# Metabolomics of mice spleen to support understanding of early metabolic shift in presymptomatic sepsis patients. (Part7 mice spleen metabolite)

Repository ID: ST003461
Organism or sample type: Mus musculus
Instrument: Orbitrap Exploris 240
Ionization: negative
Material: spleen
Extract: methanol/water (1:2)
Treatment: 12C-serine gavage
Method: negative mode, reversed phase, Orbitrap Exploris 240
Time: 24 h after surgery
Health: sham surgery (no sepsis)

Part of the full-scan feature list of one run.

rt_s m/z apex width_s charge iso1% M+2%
602 407.188 1.4e5 7 - - -
602 564.331 7.9e4 4 - - -
602 149.004 4.4e4 118 - - -
602 621.105 3.7e4 4 - - -
602 424.178 3.6e4 9 - - -
603 318.070 5.6e4 3 - - -
603 380.070 5.5e4 4 - - -
603 485.130 4.8e4 7 - - -
603 299.096 4.3e4 3 - - -
603 187.889 4.2e4 53 - - -
603 219.951 1.1e5 11 - - -
603 341.076 7.3e4 5 - - -
603 390.098 7.2e4 4 - - -
603 370.041 4.7e4 4 - - -
603 553.118 4.4e4 5 - - -
604 327.906 4.0e4 33 - - -
604 175.962 6.9e4 18 - - -
604 390.872 4.3e4 29 - - -
604 464.803 3.7e4 4 - - -
605 131.951 9.8e4 142 - - -
605 297.925 4.5e4 7 - - -
606 250.884 4.3e4 29 - - -
606 309.857 3.7e4 12 - - -
606 251.915 3.7e4 19 - - -
606 756.740 3.7e4 10 - - -
606 594.838 4.2e4 12 - - -
606 561.865 3.6e4 14 - - -
607 193.997 3.8e4 6 - - -
608 556.720 3.7e4 19 - - -
608 182.902 3.7e4 20 - - -
608 114.949 3.6e4 9 - - -
608 175.942 5.1e4 58 - - -
608 128.871 3.7e4 12 - - -
609 288.936 4.7e4 39 - - -
609 305.860 4.6e4 104 - - -
609 147.939 4.3e4 68 - - -
609 624.707 4.0e4 11 - - -
609 325.907 3.8e4 18 - - -
610 793.691 4.3e4 12 - - -
610 308.864 3.8e4 19 - - -
610 176.949 3.7e4 37 - - -
610 172.894 4.5e4 45 - - -
611 219.951 1.1e5 14 - - -
612 271.874 4.7e4 74 - - -
612 257.919 4.6e4 31 - - -
612 474.193 4.6e4 60 - - -
613 464.164 3.8e4 19 - - -
614 231.871 4.5e4 99 - - -
614 223.901 1.3e5 12 - - -
614 464.803 4.0e4 35 - - -
615 89.941 4.4e4 29 - - -
615 186.934 3.7e4 48 - - -
617 327.831 4.5e4 103 - - -
617 397.138 4.0e4 11 - - -
618 299.259 3.9e4 7 - - -
620 672.780 4.9e4 55 - - -
620 515.823 5.1e4 104 - - -
621 669.750 4.2e4 18 - - -
621 518.832 3.7e4 10 - - -
622 219.951 9.3e4 6 - - -
622 218.952 3.8e4 18 - - -
622 223.901 1.2e5 12 - - -
622 474.781 4.1e4 83 - - -
623 357.922 3.9e4 32 - - -
623 160.893 3.9e4 22 - - -
623 165.894 3.6e4 20 - - -
624 102.934 8.6e4 52 - - -
624 159.887 4.5e4 7 - - -
624 182.902 4.0e4 34 - - -
625 173.876 3.9e4 3 - - -
625 297.925 3.9e4 47 - - -
625 288.936 4.3e4 9 - - -
625 624.707 4.1e4 18 - - -
625 224.908 3.8e4 8 - - -
625 372.901 3.8e4 19 - - -
626 200.859 1.4e5 3 - - -
626 201.867 7.3e4 5 - - -
626 259.872 6.0e4 18 - - -
626 235.827 5.3e4 11 - - -
626 524.775 4.7e4 99 - - -
626 222.841 4.1e4 13 - - -
626 162.934 3.7e4 42 - - -
627 132.923 5.1e4 58 - - -
627 425.258 2.8e5 5 1 23 -
627 302.874 4.5e4 7 - - -
627 426.829 4.2e4 107 - - -
628 219.951 1.2e5 4 - - -
628 309.857 4.5e4 38 - - -
628 115.957 3.6e4 7 - - -
629 778.712 3.9e4 12 - - -
630 223.951 4.2e4 135 - - -
630 403.850 3.8e4 6 - - -
631 223.902 1.4e5 30 - - -
631 112.988 4.4e4 6 - - -
633 690.751 3.7e4 6 - - -
634 597.790 3.8e4 12 - - -
636 469.285 1.4e5 5 - - -
636 312.836 7.1e4 11 - - -
636 199.851 4.0e4 5 - - -
636 136.892 3.6e4 11 - - -
637 426.103 6.3e4 7 - - -
637 365.884 4.3e4 11 - - -
637 294.880 4.2e4 20 - - -
637 172.894 3.9e4 22 - - -
638 263.866 3.9e4 37 - - -
638 398.887 3.8e4 65 - - -
641 257.920 4.4e4 24 - - -
641 325.907 3.9e4 34 - - -
641 403.850 3.7e4 6 - - -
642 102.934 7.6e4 20 - - -
643 519.778 4.4e4 23 - - -
643 517.779 3.6e4 8 - - -
643 513.311 9.9e4 5 - - -
643 756.740 4.4e4 9 - - -
644 302.874 4.0e4 22 - - -
644 203.074 3.6e4 9 - - -
645 462.878 8.7e4 70 - - -
645 304.915 5.0e4 6 - - -
645 155.897 4.4e4 34 - - -
645 191.932 4.3e4 11 - - -
645 365.884 4.1e4 11 - - -
645 522.776 3.7e4 9 - - -
646 165.894 5.3e4 18 - - -
646 142.929 4.4e4 42 - - -
646 294.880 4.0e4 20 - - -
646 328.891 3.7e4 5 - - -
646 114.949 3.6e4 13 - - -
647 544.819 3.8e4 9 - - -
647 225.798 3.7e4 7 - - -
647 176.875 3.7e4 6 - - -
647 228.897 3.6e4 21 - - -
647 582.881 4.0e4 50 - - -
649 321.211 9.4e4 5 - - -
649 199.887 5.2e4 34 - - -
649 372.901 4.0e4 27 - - -
650 263.866 4.8e4 74 - - -
650 175.961 5.8e4 3 - - -
650 611.718 3.8e4 27 - - -
651 557.337 7.0e4 5 - - -
651 224.909 3.8e4 30 - - -
652 342.854 5.2e4 107 - - -
652 610.810 4.9e4 36 - - -
652 579.810 3.7e4 4 - - -
654 130.984 3.9e4 32 - - -
654 250.884 4.6e4 23 - - -
654 178.904 4.1e4 7 - - -
656 601.363 4.6e4 4 - - -
656 251.938 4.5e4 120 - - -
656 426.829 4.0e4 51 - - -
656 223.901 1.4e5 9 - - -
656 114.949 4.7e4 9 - - -
656 136.892 4.5e4 7 - - -
656 235.827 4.5e4 15 - - -
656 385.163 4.5e4 12 - - -
656 225.799 4.2e4 8 - - -
656 561.865 3.9e4 40 - - -
656 222.841 3.7e4 16 - - -
657 233.890 4.2e4 22 - - -
657 451.808 4.1e4 104 - - -
657 673.705 4.1e4 6 - - -
657 86.947 4.1e4 32 - - -
657 202.929 3.9e4 32 - - -
658 669.750 4.8e4 43 - - -
658 619.766 5.1e4 37 - - -
659 166.994 3.8e4 39 - - -
660 544.818 3.7e4 11 - - -
660 188.888 4.0e4 91 - - -
660 186.853 3.9e4 11 - - -
660 236.920 3.7e4 52 - - -
662 556.720 4.0e4 45 - - -
662 248.922 3.7e4 8 - - -
663 579.813 4.0e4 11 - - -
663 271.228 3.7e4 4 - - -
664 308.864 3.7e4 6 - - -
665 102.934 7.7e4 32 - - -
666 174.952 4.1e4 88 - - -
666 397.138 3.9e4 19 - - -
666 518.831 3.8e4 13 - - -
666 200.859 1.1e5 3 - - -
666 199.851 4.1e4 3 - - -
666 527.808 3.8e4 21 - - -
666 142.929 3.8e4 4 - - -
667 384.874 3.7e4 13 - - -
668 223.901 1.3e5 13 - - -
668 365.884 4.0e4 47 - - -
668 464.164 3.6e4 40 - - -
669 328.891 3.9e4 19 - - -
670 489.826 4.8e4 61 - - -
670 507.876 4.5e4 157 - - -
671 305.870 4.1e4 19 - - -
672 250.884 3.9e4 12 - - -
672 175.962 7.3e4 23 - - -
672 141.936 4.2e4 24 - - -
673 390.873 4.3e4 63 - - -
673 246.908 3.9e4 15 - - -
673 525.772 3.7e4 6 - - -
674 89.941 3.7e4 59 - - -
674 231.871 5.4e4 16 - - -
675 199.887 4.1e4 19 - - -
675 191.946 4.1e4 28 - - -
675 131.944 3.9e4 67 - - -
676 312.836 8.7e4 5 - - -
676 235.827 5.6e4 16 - - -
676 385.163 5.0e4 11 - - -
676 142.929 4.9e4 9 - - -
676 136.892 4.4e4 12 - - -
676 357.922 4.3e4 53 - - -
677 463.890 4.1e4 22 - - -
677 114.949 3.8e4 13 - - -
677 349.867 5.3e4 18 - - -
677 624.754 4.9e4 85 - - -
677 793.691 4.6e4 102 - - -
677 325.907 3.9e4 20 - - -
677 556.720 3.7e4 9 - - -
679 224.909 4.7e4 25 - - -
679 131.935 4.3e4 14 - - -
679 294.880 3.7e4 15 - - -
680 101.981 4.2e4 19 - - -
680 149.004 4.1e4 63 - - -
680 181.908 4.1e4 30 - - -
681 251.915 4.0e4 41 - - -
681 778.711 3.6e4 26 - - -
681 343.893 3.6e4 14 - - -
683 223.901 1.2e5 15 - - -
683 393.894 4.8e4 195 - - -
683 337.876 4.0e4 6 - - -
683 464.803 3.8e4 37 - - -
683 184.890 3.7e4 30 - - -
684 290.890 4.2e4 11 - - -
685 330.899 4.2e4 38 - - -
686 241.914 1.1e5 7 - - -
686 165.894 4.4e4 59 - - -
686 114.949 4.0e4 13 - - -
686 142.929 3.8e4 6 - - -
686 143.914 3.7e4 5 - - -
686 197.924 3.7e4 12 - - -
687 302.874 4.2e4 53 - - -
687 550.800 3.7e4 5 - - -
687 222.841 3.7e4 16 - - -
687 340.203 3.6e4 23 - - -
687 610.810 5.0e4 94 - - -
687 437.814 3.6e4 9 - - -
688 124.891 4.2e4 176 - - -
689 617.768 4.0e4 11 - - -
689 147.942 3.7e4 18 - - -
689 309.857 5.1e4 75 - - -
689 262.858 4.2e4 18 - - -
689 173.876 3.6e4 32 - - -
691 297.925 3.8e4 55 - - -
691 319.890 3.6e4 10 - - -
691 256.868 4.7e4 29 - - -
691 372.901 4.6e4 36 - - -
691 278.890 4.1e4 77 - - -
691 156.895 4.0e4 9 - - -
691 292.883 3.7e4 21 - - -
692 349.903 3.9e4 53 - - -
693 218.952 4.1e4 52 - - -
693 186.934 4.0e4 24 - - -
693 271.228 4.3e4 7 - - -
693 146.884 4.1e4 109 - - -
694 597.790 4.1e4 16 - - -
694 414.851 4.1e4 32 - - -
695 164.836 5.2e4 162 - - -
695 186.853 3.6e4 14 - - -
695 518.831 4.2e4 28 - - -
696 219.951 1.3e5 76 - - -
696 162.934 4.8e4 80 - - -
697 318.798 4.9e4 20 - - -
697 224.908 3.9e4 28 - - -
698 216.870 4.4e4 257 - - -
699 199.887 4.2e4 12 - - -
699 181.907 3.8e4 9 - - -
699 265.148 5.1e4 140 - - -
699 339.233 4.1e4 4 - - -
700 212.921 6.1e4 112 - - -
700 202.929 3.6e4 15 - - -
701 672.780 4.0e4 15 - - -
701 384.874 4.0e4 35 - - -
701 178.961 4.0e4 8 - - -
703 209.919 4.0e4 4 - - -
704 463.890 3.6e4 14 - - -
704 670.029 7.0e4 5 - - -
704 191.946 4.6e4 6 - - -
704 480.811 4.5e4 189 - - -
704 519.778 4.2e4 72 - - -
705 680.058 1.2e5 5 1 47 -
705 260.917 5.9e4 35 - - -
705 672.027 5.6e4 4 - - -
705 260.902 4.1e4 27 - - -
706 175.962 6.8e4 25 - - -
706 259.872 6.2e4 13 - - -
706 397.138 4.8e4 9 - - -
706 527.808 4.5e4 62 - - -
706 86.947 4.4e4 66 - - -
706 136.892 4.2e4 6 - - -
706 306.925 4.1e4 25 - - -
706 276.896 3.6e4 8 - - -
707 669.750 3.9e4 54 - - -
708 349.867 4.7e4 37 - - -
708 184.890 4.1e4 9 - - -
708 350.858 3.8e4 14 - - -
708 199.887 3.7e4 9 - - -
708 657.717 3.7e4 14 - - -
708 541.824 4.3e4 7 - - -
709 550.800 4.0e4 30 - - -
710 172.894 4.7e4 5 - - -
710 579.810 4.0e4 11 - - -
712 274.960 4.1e4 28 - - -
712 517.779 3.9e4 20 - - -
714 223.902 1.5e5 47 - - -
714 673.742 5.1e4 166 - - -
714 228.897 4.2e4 26 - - -
714 342.854 4.1e4 51 - - -
714 288.936 4.3e4 87 - - -
714 131.944 4.3e4 75 - - -
714 372.901 3.8e4 18 - - -
715 181.907 3.7e4 8 - - -
716 176.875 4.2e4 6 - - -
716 199.851 3.8e4 9 - - -
716 206.855 4.4e4 68 - - -
718 294.869 5.3e4 360 - - -
718 184.890 3.9e4 82 - - -
719 123.902 2.6e5 149 - - -
719 357.922 4.5e4 85 - - -
720 304.915 3.9e4 5 - - -
720 191.932 5.9e4 11 - - -
721 270.971 3.7e4 7 - - -
722 518.832 5.1e4 14 - - -
722 102.934 9.4e4 51 - - -
722 365.884 4.3e4 21 - - -
722 679.705 4.1e4 7 - - -
722 294.880 3.6e4 58 - - -
723 356.130 4.8e4 5 - - -
723 325.907 4.2e4 53 - - -
724 349.904 4.0e4 38 - - -
724 597.790 3.8e4 9 - - -
725 624.754 3.9e4 13 - - -
726 200.859 1.3e5 3 - - -
726 284.878 4.8e4 114 - - -
726 191.946 3.7e4 14 - - -
726 312.837 7.9e4 3 - - -
726 171.947 6.1e4 17 - - -
726 259.872 6.0e4 19 - - -
726 131.935 5.5e4 3 - - -
726 397.139 5.4e4 13 - - -
726 222.841 4.2e4 6 - - -
726 199.851 3.8e4 15 - - -
727 219.845 5.3e4 159 - - -
727 305.870 5.0e4 38 - - -
727 176.949 4.3e4 94 - - -
727 561.865 4.0e4 32 - - -
727 417.849 3.7e4 12 - - -
727 256.868 3.7e4 58 - - -
728 289.895 4.3e4 97 - - -
728 209.919 3.6e4 7 - - -
728 187.873 3.9e4 11 - - -
728 451.808 3.7e4 22 - - -
729 187.889 4.3e4 114 - - -
729 188.888 4.6e4 45 - - -
730 302.874 4.5e4 67 - - -
730 754.740 4.4e4 43 - - -
731 489.826 4.5e4 32 - - -
731 266.896 4.4e4 100 - - -
731 274.960 4.1e4 59 - - -
732 218.952 4.1e4 20 - - -
733 156.895 4.2e4 29 - - -
733 173.876 3.9e4 30 - - -
733 204.974 3.8e4 73 - - -
733 672.780 5.4e4 68 - - -
733 251.915 4.3e4 18 - - -
734 157.863 4.2e4 78 - - -
735 89.941 4.6e4 37 - - -
736 201.867 6.1e4 7 - - -
736 304.915 5.0e4 5 - - -
736 136.892 4.8e4 6 - - -
736 222.841 3.8e4 22 - - -
737 285.853 5.3e4 26 - - -
737 397.139 4.0e4 16 - - -
737 372.901 3.8e4 38 - - -
737 174.952 3.7e4 40 - - -
737 121.923 5.6e4 119 - - -
737 186.934 3.7e4 86 - - -
738 402.867 4.7e4 111 - - -
739 339.807 4.8e4 324 - - -
739 669.750 4.0e4 13 - - -
739 597.790 3.7e4 15 - - -
741 147.935 4.2e4 49 - - -
742 228.897 3.6e4 25 - - -
743 233.890 4.9e4 51 - - -
743 142.929 3.7e4 16 - - -
745 474.193 7.8e4 7 - - -
745 464.164 7.8e4 8 - - -
746 114.949 4.0e4 58 - - -
746 131.935 3.9e4 7 - - -
746 136.892 3.6e4 6 - - -
747 102.934 7.8e4 16 - - -
747 454.135 4.4e4 12 - - -
748 544.818 4.0e4 24 - - -
749 266.896 3.9e4 29 - - -
749 591.761 3.6e4 6 - - -
